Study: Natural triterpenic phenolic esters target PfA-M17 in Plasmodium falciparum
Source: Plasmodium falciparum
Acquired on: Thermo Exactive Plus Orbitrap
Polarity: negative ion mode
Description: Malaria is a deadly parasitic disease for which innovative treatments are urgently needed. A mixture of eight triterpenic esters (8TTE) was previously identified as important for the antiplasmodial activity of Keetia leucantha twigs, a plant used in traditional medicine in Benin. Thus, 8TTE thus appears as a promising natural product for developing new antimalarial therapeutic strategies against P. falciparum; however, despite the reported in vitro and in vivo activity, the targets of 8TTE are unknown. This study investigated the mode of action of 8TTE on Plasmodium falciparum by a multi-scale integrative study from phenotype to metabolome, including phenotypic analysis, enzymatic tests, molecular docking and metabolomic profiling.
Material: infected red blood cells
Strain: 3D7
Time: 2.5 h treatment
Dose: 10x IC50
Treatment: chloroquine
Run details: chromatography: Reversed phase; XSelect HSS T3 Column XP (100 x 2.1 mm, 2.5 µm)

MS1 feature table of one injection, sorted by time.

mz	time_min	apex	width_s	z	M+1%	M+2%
245.034	10.61	6.6e5	16	-	-	-
299.005	10.62	2.0e6	17	1	9	-
283.028	10.62	9.5e5	15	1	6	14
116.928	10.62	6.7e5	74	-	-	-
203.022	10.62	5.8e5	17	-	-	-
202.987	10.63	6.7e5	15	1	6	-
230.022	10.64	9.4e5	5	1	7	-
337.043	10.68	9.7e5	6	1	10	-
129.055	10.73	7.6e5	23	1	8	-
245.113	10.82	2.0e6	7	1	11	-
226.144	10.89	1.6e6	34	1	14	-
177.076	10.90	3.0e6	9	-	-	-
226.144	10.93	1.6e6	10	-	-	-
296.183	10.93	1.5e6	21	-	-	-
217.107	10.93	1.1e6	78	-	-	-
200.165	10.94	1.8e6	21	-	-	-
177.076	10.95	3.6e6	4	-	-	-
218.139	10.96	2.2e6	4	-	-	-
276.198	11.04	3.4e6	21	-	-	-
218.139	11.04	2.2e6	12	-	-	-
200.165	11.05	1.8e6	7	-	-	-
275.201	11.05	8.3e5	21	-	-	-
177.076	11.06	4.0e6	7	-	-	-
233.102	11.06	2.1e6	12	-	-	-
199.022	11.07	7.3e5	2	-	-	-
118.022	11.09	4.0e6	4	-	-	-
423.151	11.11	1.4e6	5	1	20	2
221.003	11.11	5.8e5	8	1	7	-
199.022	11.12	3.8e6	6	1	7	-
177.076	11.13	5.2e6	4	-	-	-
257.027	11.13	3.5e6	4	1	9	2
118.022	11.14	4.4e6	2	1	1	-
118.022	11.16	4.3e6	6	-	-	-
177.076	11.17	5.6e6	2	-	-	-
394.656	11.20	6.9e5	6	2	32	-
219.086	11.21	8.6e5	12	-	-	-
217.002	11.23	3.2e6	4	-	-	-
218.139	11.24	2.3e6	4	-	-	-
276.198	11.27	3.6e6	7	-	-	-
215.184	11.27	3.5e6	8	-	-	-
169.048	11.27	2.0e6	6	-	-	-
173.081	11.27	1.5e6	6	-	-	-
232.118	11.27	1.2e6	8	-	-	-
209.058	11.27	1.0e6	6	-	-	-
348.086	11.30	8.4e5	6	1	13	5
276.198	11.31	4.5e6	20	1	13	-
217.002	11.31	3.0e6	5	-	-	-
218.139	11.32	2.5e6	11	-	-	-
209.058	11.32	1.4e6	4	-	-	-
223.019	11.32	1.2e6	30	-	-	-
217.002	11.37	2.7e6	3	-	-	-
494.188	11.37	1.3e6	5	1	23	3
275.201	11.37	1.0e6	26	-	-	-
296.183	11.38	2.0e6	36	-	-	-
209.058	11.38	1.7e6	3	-	-	-
217.002	11.41	2.5e6	22	-	-	-
429.368	11.42	6.0e5	23	-	-	-
693.117	11.43	8.2e5	5	1	24	-
209.058	11.44	2.2e6	3	-	-	-
261.133	11.44	1.8e6	7	-	-	-
390.285	11.44	7.7e5	56	-	-	-
428.057	11.44	6.7e5	6	1	14	-
129.055	11.45	3.6e6	3	1	6	-
169.048	11.47	5.1e6	11	-	-	-
388.269	11.47	1.5e6	49	1	22	-
129.055	11.48	3.6e6	3	1	6	-
122.024	11.52	4.8e6	6	-	-	-
122.024	11.54	4.7e6	3	1	7	-
473.187	11.54	7.2e5	17	-	-	-
279.098	11.55	8.5e5	6	1	15	-
218.102	11.59	3.8e6	5	1	10	-
159.066	11.59	3.2e6	6	1	8	-
218.139	11.60	3.5e6	11	-	-	-
209.058	11.60	3.3e6	11	-	-	-
219.086	11.71	1.9e6	55	-	-	-
242.175	11.71	1.0e6	44	-	-	-
251.050	11.72	1.4e6	29	1	11	-
245.033	11.72	1.4e6	38	-	-	-
208.074	11.72	7.0e5	55	-	-	-
279.081	11.73	1.1e6	30	-	-	-
273.065	11.73	7.9e5	32	-	-	-
262.165	11.75	1.2e6	56	1	13	-
344.279	11.75	7.2e5	66	1	23	-
247.118	11.75	6.0e5	52	1	14	-
209.058	11.76	4.2e6	26	-	-	-
211.055	11.76	1.4e6	42	-	-	-
359.156	11.80	1.4e6	6	1	14	-
234.105	11.84	2.6e6	29	-	-	-
277.128	11.87	8.1e5	42	1	15	-
275.088	11.89	4.0e6	6	1	12	2
290.160	11.89	8.8e5	35	1	14	-
265.031	11.92	9.0e5	6	1	9	8
262.129	11.93	1.3e6	41	-	-	-
243.061	11.93	1.2e6	6	1	10	-
283.054	11.93	8.7e5	6	1	14	-
488.235	11.96	4.7e6	6	1	23	3
234.105	11.97	2.3e6	12	-	-	-
490.178	12.00	1.2e6	6	1	15	-
229.046	12.01	2.3e6	6	1	9	-
230.175	12.01	1.9e6	54	1	14	-
216.160	12.01	1.9e6	46	-	-	-
368.106	12.01	1.0e6	7	1	15	-
269.038	12.01	9.2e5	6	1	9	-
141.055	12.01	6.1e5	28	-	-	-
328.114	12.02	5.8e5	6	1	19	-
304.077	12.04	3.0e6	6	1	12	-
359.156	12.04	1.2e6	6	1	16	-
180.066	12.04	6.0e5	6	-	-	-
259.056	12.05	6.0e5	6	1	11	-
174.085	12.07	1.1e6	36	1	10	-
260.149	12.08	2.8e6	28	1	13	-
175.035	12.09	4.3e6	2	-	-	-
232.118	12.09	3.3e6	60	-	-	-
228.196	12.09	9.9e5	41	-	-	-
194.095	12.09	6.5e5	54	-	-	-
132.030	12.10	2.0e6	2	-	-	-
131.034	12.10	1.7e6	12	1	5	-
235.118	12.10	1.6e6	75	-	-	-
243.170	12.10	6.5e5	7	-	-	-
172.097	12.11	2.1e6	41	1	9	-
260.149	12.12	2.6e6	4	-	-	-
318.093	12.12	2.1e6	7	1	12	-
275.088	12.13	5.4e6	6	1	12	2
121.029	12.15	3.5e6	6	1	8	-
389.167	12.17	2.6e6	7	1	17	-
175.030	12.17	5.7e5	5	3	19	-
246.170	12.18	5.0e6	2	-	-	-
161.045	12.20	7.9e5	8	1	10	-
274.960	12.20	6.6e5	7	-	-	-
257.038	12.21	2.0e6	9	1	8	-
373.060	12.21	1.8e6	6	1	11	-
158.009	12.21	1.6e6	6	-	-	-
176.032	12.21	1.1e6	7	-	-	-
285.069	12.21	1.1e6	9	-	-	-
363.034	12.21	2.4e6	7	1	13	-
141.016	12.22	3.3e6	2	-	-	-
147.029	12.22	1.5e6	8	1	5	-
246.170	12.23	5.7e6	3	-	-	-
261.072	12.23	3.2e6	4	-	-	-
175.039	12.23	8.2e5	6	-	-	-
356.102	12.24	2.4e6	5	1	14	4
361.099	12.24	8.9e5	6	1	15	-
360.140	12.25	2.0e6	7	1	16	-
261.133	12.26	4.9e6	10	-	-	-
141.016	12.26	4.6e6	4	-	-	-
474.234	12.26	1.5e6	6	1	25	3
332.145	12.27	2.6e6	6	1	16	-
261.072	12.29	5.6e6	6	1	10	2
197.079	12.29	5.4e6	3	-	-	-
191.092	12.29	2.6e6	5	-	-	-
158.118	12.29	2.4e6	48	-	-	-
152.071	12.29	2.1e6	5	1	9	-
217.107	12.30	2.0e6	72	-	-	-
243.061	12.30	1.0e6	7	1	10	-
114.092	12.30	6.1e5	36	-	-	-
228.087	12.30	5.7e5	6	1	13	-
263.149	12.31	2.2e6	47	1	13	-
289.212	12.31	1.7e6	43	-	-	-
245.138	12.31	1.3e6	46	-	-	-
373.306	12.31	9.2e5	70	-	-	-
375.114	12.31	7.3e5	6	1	16	-
174.113	12.31	6.7e5	55	1	9	-
251.050	12.31	6.4e5	11	1	13	-
279.081	12.31	5.8e5	10	1	12	-
141.016	12.32	4.7e6	10	-	-	-
172.097	12.32	2.0e6	17	-	-	-
317.243	12.35	7.8e5	15	-	-	-
234.134	12.36	9.8e5	34	-	-	-
273.065	12.36	5.9e5	11	1	13	-
229.046	12.37	3.7e6	6	1	8	2
200.165	12.38	3.3e6	16	-	-	-
472.167	12.38	1.7e6	8	1	20	-
269.038	12.38	1.6e6	6	1	8	-
149.062	12.38	1.1e6	45	-	-	-
358.124	12.38	1.1e6	11	-	-	-
115.003	12.40	4.1e6	2	-	-	-
229.191	12.40	1.3e6	17	-	-	-
261.054	12.41	1.3e6	5	1	11	6
132.972	12.43	6.5e5	2	-	-	-
133.056	12.44	6.5e5	2	-	-	-
243.048	12.45	1.7e6	9	1	12	-
132.795	12.46	6.4e5	5	-	-	-
289.017	12.47	3.5e6	5	1	9	3
267.035	12.47	2.0e6	5	1	10	-
275.021	12.48	5.6e6	5	1	9	2
274.024	12.48	1.4e6	6	1	8	36
443.123	12.48	1.0e6	6	1	23	-
215.017	12.49	2.6e6	8	-	-	-
138.055	12.50	5.1e6	2	-	-	-
182.045	12.50	1.6e6	2	-	-	-
133.018	12.52	1.1e6	7	-	-	-
444.209	12.52	8.3e5	5	1	19	-
177.076	12.53	2.2e6	7	-	-	-
182.045	12.54	5.2e6	5	1	8	-
129.019	12.55	4.3e6	5	1	5	-
123.032	12.55	1.7e6	5	1	7	-
141.055	12.55	1.2e6	3	-	-	-
246.170	12.56	3.1e6	27	-	-	-
177.022	12.58	1.2e6	5	1	8	-
145.050	12.58	1.0e6	7	1	6	-
177.076	12.59	2.7e6	4	-	-	-
141.055	12.59	1.5e6	9	1	10	-
192.095	12.60	4.3e6	6	-	-	-
373.306	12.62	6.7e5	18	1	22	-
152.071	12.63	1.3e6	5	1	9	-
200.165	12.64	3.6e6	7	-	-	-
177.076	12.64	2.9e6	3	-	-	-
158.118	12.64	1.5e6	31	-	-	-
245.033	12.64	7.2e5	28	1	10	-
175.035	12.64	7.1e5	18	-	-	-
233.102	12.65	5.5e6	7	-	-	-
564.242	12.65	6.1e5	7	1	30	34
504.209	12.67	6.8e5	5	1	24	-
302.098	12.67	4.1e6	5	1	13	-
177.076	12.67	3.0e6	2	-	-	-
160.024	12.70	2.7e6	3	-	-	-
518.264	12.70	7.6e5	6	1	23	-
174.113	12.70	5.8e5	31	-	-	-
173.081	12.71	5.3e6	22	1	9	-
200.165	12.71	4.0e6	11	-	-	-
296.183	12.71	7.3e5	17	1	18	-
197.079	12.72	3.1e6	15	-	-	-
217.107	12.72	2.0e6	33	-	-	-
276.198	12.72	1.6e6	29	1	16	-
219.086	12.72	9.1e5	23	-	-	-
251.050	12.72	7.3e5	20	1	9	-
341.243	12.72	6.0e5	32	-	-	-
172.097	12.73	1.9e6	30	-	-	-
263.149	12.73	1.2e6	30	-	-	-
245.138	12.73	8.8e5	30	1	13	-
270.170	12.73	8.2e5	397	-	-	-
260.149	12.73	7.8e5	31	-	-	-
235.118	12.74	1.4e6	31	-	-	-
440.250	12.74	9.1e5	6	1	18	-
262.165	12.74	6.4e5	31	-	-	-
216.050	12.74	5.8e5	6	-	-	-
177.076	12.75	3.3e6	6	-	-	-
216.160	12.76	6.0e5	30	-	-	-
236.022	12.77	1.7e6	5	1	8	5
240.160	12.78	8.7e5	12	1	14	-
160.024	12.79	5.5e6	11	1	6	1
174.040	12.79	5.0e6	5	1	7	-
159.066	12.79	1.0e6	29	-	-	-
217.002	12.79	9.7e5	30	1	7	-
362.119	12.79	8.2e5	5	1	14	-
234.105	12.79	7.4e5	31	-	-	-
227.103	12.79	7.4e5	5	1	9	-
245.113	12.80	1.9e6	5	1	12	17
133.014	12.81	4.6e6	3	-	-	-
177.076	12.81	3.2e6	10	-	-	-
209.058	12.81	7.9e5	29	1	10	33
261.055	12.82	1.7e6	3	-	-	-
231.061	12.84	3.6e6	2	-	-	-
523.151	12.85	1.0e6	4	1	20	-
343.075	12.85	8.9e5	6	1	14	-
262.069	12.85	6.0e5	6	-	-	-
145.050	12.86	9.8e5	7	1	9	-
131.071	12.86	6.6e5	21	-	-	-
537.167	12.86	5.8e5	4	1	17	-
259.004	12.87	5.8e5	6	-	-	-
161.045	12.88	5.8e5	7	-	-	-
230.175	12.90	1.5e6	27	1	14	-
244.191	12.91	4.0e6	23	-	-	-
218.139	12.91	3.9e6	14	-	-	-
259.129	12.91	1.2e6	6	1	13	-
257.077	12.92	1.1e6	6	1	12	-
219.086	12.93	7.9e5	8	-	-	-
268.191	12.94	6.3e5	13	-	-	-
243.061	12.95	3.5e6	5	1	11	-
147.066	12.95	1.1e6	14	1	8	-
280.131	12.95	6.7e5	10	1	13	36
245.194	12.95	5.8e5	22	-	-	-
261.133	12.96	2.7e6	30	-	-	-
304.175	12.96	1.3e6	12	-	-	-
115.040	12.96	8.1e5	14	-	-	-
145.014	12.97	2.7e6	2	-	-	-
332.207	12.97	5.8e5	12	1	19	-
173.081	12.98	4.6e6	8	-	-	-
174.956	12.98	1.1e6	26	-	-	-
262.129	12.98	1.0e6	10	1	10	-
290.160	12.98	7.1e5	20	1	16	-
145.086	12.99	2.7e6	8	1	8	-
117.055	12.99	1.9e6	9	1	6	-
256.191	12.99	1.1e6	13	-	-	-
299.027	12.99	6.6e5	5	1	10	-
141.017	13.00	4.5e6	3	-	-	-
143.071	13.00	9.6e5	11	-	-	-
157.050	13.00	8.8e5	7	1	9	-
228.196	13.00	8.7e5	18	-	-	-
390.133	13.00	5.7e5	4	1	16	-
218.066	13.01	1.6e6	2	1	10	-
166.995	13.01	8.7e5	3	-	-	-
232.045	13.02	2.8e6	4	1	8	-
376.135	13.03	2.4e6	5	1	16	2
306.065	13.06	4.7e6	3	2	22	-
917.217	13.09	5.0e6	5	2	79	-
169.047	13.12	2.0e6	5	-	-	-
246.061	13.13	1.4e6	2	-	-	-
228.196	13.14	4.0e6	3	-	-	-
117.055	13.14	8.8e5	12	-	-	-
263.040	13.14	5.8e5	5	1	11	-
633.124	13.15	9.4e5	12	-	-	-
258.206	13.16	2.3e6	4	-	-	-
145.086	13.16	1.8e6	9	-	-	-
554.121	13.17	2.3e6	6	1	18	7
417.198	13.17	1.0e6	5	1	19	-
202.108	13.18	1.7e6	9	-	-	-
160.024	13.18	9.9e5	13	1	5	-
173.081	13.18	4.8e6	25	-	-	-
233.102	13.18	4.3e6	31	-	-	-
217.107	13.18	1.3e6	29	-	-	-
288.217	13.19	5.4e6	10	1	14	-
141.016	13.19	4.1e6	8	-	-	-
258.206	13.19	3.1e6	7	1	15	-
177.076	13.19	1.7e6	29	-	-	-
230.066	13.19	8.8e5	5	1	9	-
260.149	13.19	7.5e5	28	-	-	-
290.160	13.19	5.9e5	20	1	17	-
143.034	13.19	5.7e5	9	-	-	-
159.066	13.20	3.5e6	8	1	8	-
261.133	13.20	1.9e6	21	-	-	-
276.198	13.20	9.9e5	18	-	-	-
158.118	13.20	7.8e5	28	-	-	-
246.170	13.21	1.4e6	29	-	-	-
219.086	13.21	6.1e5	8	-	-	-
275.088	13.22	3.2e6	5	1	11	-
143.071	13.22	2.5e6	9	1	8	-
158.082	13.22	1.1e6	6	1	7	-
263.149	13.22	7.3e5	25	1	18	-
228.051	13.23	9.5e5	5	-	-	-
187.097	13.23	8.5e5	7	1	11	-
112.985	13.23	8.3e5	9	-	-	-
360.047	13.23	5.8e5	6	1	11	-
145.050	13.25	2.0e6	6	1	9	-
174.956	13.28	2.7e6	10	-	-	-
376.042	13.29	6.0e5	6	1	9	-
129.019	13.30	3.5e6	6	1	6	-
265.082	13.30	2.7e6	5	1	13	-
359.254	13.30	1.3e6	18	-	-	-
172.097	13.30	1.0e6	28	-	-	-
364.081	13.30	8.6e5	5	1	13	-
191.019	13.31	1.3e6	2	-	-	-
473.133	13.31	1.0e6	6	1	20	-
280.131	13.31	6.9e5	20	-	-	-
219.086	13.31	6.2e5	21	-	-	-
169.048	13.34	5.4e6	21	1	8	1
141.016	13.34	4.3e6	8	1	5	-
191.020	13.34	4.0e6	2	-	-	-
290.213	13.34	2.5e6	15	1	14	-
197.079	13.34	1.3e6	17	1	9	-
316.150	13.34	1.2e6	6	1	14	-
156.102	13.34	6.7e5	31	1	10	-
382.099	13.35	4.7e6	5	1	16	2
373.172	13.35	7.0e5	5	1	16	-
217.002	13.35	6.8e5	28	-	-	-
218.139	13.36	2.9e6	6	-	-	-
161.081	13.39	4.7e6	10	1	8	-
304.175	13.39	1.3e6	28	-	-	-
417.161	13.41	1.5e6	6	1	18	-
149.008	13.42	7.0e5	5	-	-	-
205.034	13.43	9.8e5	6	1	8	-
141.016	13.43	3.6e6	11	-	-	-
218.139	13.43	3.1e6	7	-	-	-
244.154	13.43	2.4e6	27	-	-	-
242.212	13.43	2.4e6	15	-	-	-
443.123	13.43	1.4e6	5	1	17	5
245.077	13.44	6.2e5	5	-	-	-
111.008	13.47	9.8e5	7	1	6	-
217.015	13.47	9.2e5	8	1	7	19
115.003	13.48	5.0e6	3	1	5	-
274.165	13.48	1.5e6	27	1	16	-
386.015	13.51	1.4e6	5	1	9	-
231.014	13.51	1.2e6	4	1	9	-
228.196	13.52	4.7e6	6	-	-	-
143.071	13.52	4.2e6	5	1	8	-
173.081	13.52	2.9e6	5	-	-	-
288.181	13.52	6.1e5	33	-	-	-
115.003	13.53	5.1e6	4	-	-	-
214.180	13.53	5.1e6	7	-	-	-
516.229	13.53	1.3e6	5	1	22	-
429.019	13.54	1.2e6	5	1	10	-
450.980	13.55	6.3e5	7	1	11	-
230.175	13.56	1.9e6	23	1	13	-
232.154	13.57	3.9e6	10	1	13	-
435.117	13.57	1.4e6	5	1	18	4
443.123	13.57	1.4e6	5	1	16	-
399.008	13.58	2.8e6	5	1	9	3
138.970	13.60	8.4e5	4	-	-	-
131.071	13.61	1.6e6	8	1	8	-
905.040	13.61	1.1e6	3	1	25	-
678.982	13.61	1.0e6	3	1	14	-
273.001	13.61	6.6e5	4	-	-	-
248.022	13.62	3.2e6	5	1	9	6
202.035	13.62	2.6e6	2	1	8	-
308.977	13.62	1.7e6	4	-	-	-
524.980	13.62	1.6e6	2	1	11	-
751.038	13.62	1.3e6	3	1	25	-
168.990	13.62	9.5e5	5	-	-	-
377.011	13.62	9.2e5	4	-	-	-
377.084	13.63	1.0e6	5	1	11	-
